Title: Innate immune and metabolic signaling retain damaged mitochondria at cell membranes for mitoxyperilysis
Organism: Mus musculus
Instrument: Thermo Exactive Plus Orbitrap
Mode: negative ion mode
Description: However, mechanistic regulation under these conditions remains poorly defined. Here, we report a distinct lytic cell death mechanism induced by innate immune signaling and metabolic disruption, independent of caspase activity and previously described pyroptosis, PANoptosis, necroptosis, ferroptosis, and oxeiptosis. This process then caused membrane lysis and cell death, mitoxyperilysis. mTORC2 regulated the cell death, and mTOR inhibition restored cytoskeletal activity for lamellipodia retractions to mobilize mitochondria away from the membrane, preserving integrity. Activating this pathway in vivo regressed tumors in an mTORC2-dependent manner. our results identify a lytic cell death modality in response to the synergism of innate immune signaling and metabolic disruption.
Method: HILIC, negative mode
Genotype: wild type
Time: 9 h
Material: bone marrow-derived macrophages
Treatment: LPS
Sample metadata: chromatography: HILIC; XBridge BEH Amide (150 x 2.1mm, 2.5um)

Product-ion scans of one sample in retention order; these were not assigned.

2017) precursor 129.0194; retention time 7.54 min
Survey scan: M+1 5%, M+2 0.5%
85.029 999
129.019 105

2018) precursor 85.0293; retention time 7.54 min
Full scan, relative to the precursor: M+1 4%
85.029 999

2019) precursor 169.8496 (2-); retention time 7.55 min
169.850 999
80.917 125
78.919 58
134.866 6

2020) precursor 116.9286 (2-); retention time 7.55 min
116.929 999
99.926 111
73.029 21
91.632 8

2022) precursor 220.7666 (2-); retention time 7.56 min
220.767 999
91.634 121
78.919 61
80.917 17
186.208 14
124.521 12
197.637 12
121.411 11
85.916 11
95.795 11

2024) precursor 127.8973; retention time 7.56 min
127.897 999
85.029 14

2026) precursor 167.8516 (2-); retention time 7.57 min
167.852 999
78.919 166
132.868 19
81.953 6
80.965 5

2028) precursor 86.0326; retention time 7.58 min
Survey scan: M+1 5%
86.033 999
68.487 11
55.871 10
65.286 10
83.926 10
61.934 9

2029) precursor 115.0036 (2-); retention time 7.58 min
71.013 999
115.004 415
71.050 74

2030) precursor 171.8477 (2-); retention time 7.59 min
171.848 999
80.917 175
134.866 34
136.863 12
140.396 6
91.634 6
120.147 6
76.865 6
164.107 6
190.030 5

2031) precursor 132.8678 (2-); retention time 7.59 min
132.868 999
91.634 12

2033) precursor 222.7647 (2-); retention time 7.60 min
222.765 999
80.965 24
91.634 16
80.917 15
78.919 12
129.885 11
190.429 11
86.817 10
103.675 10
105.267 10
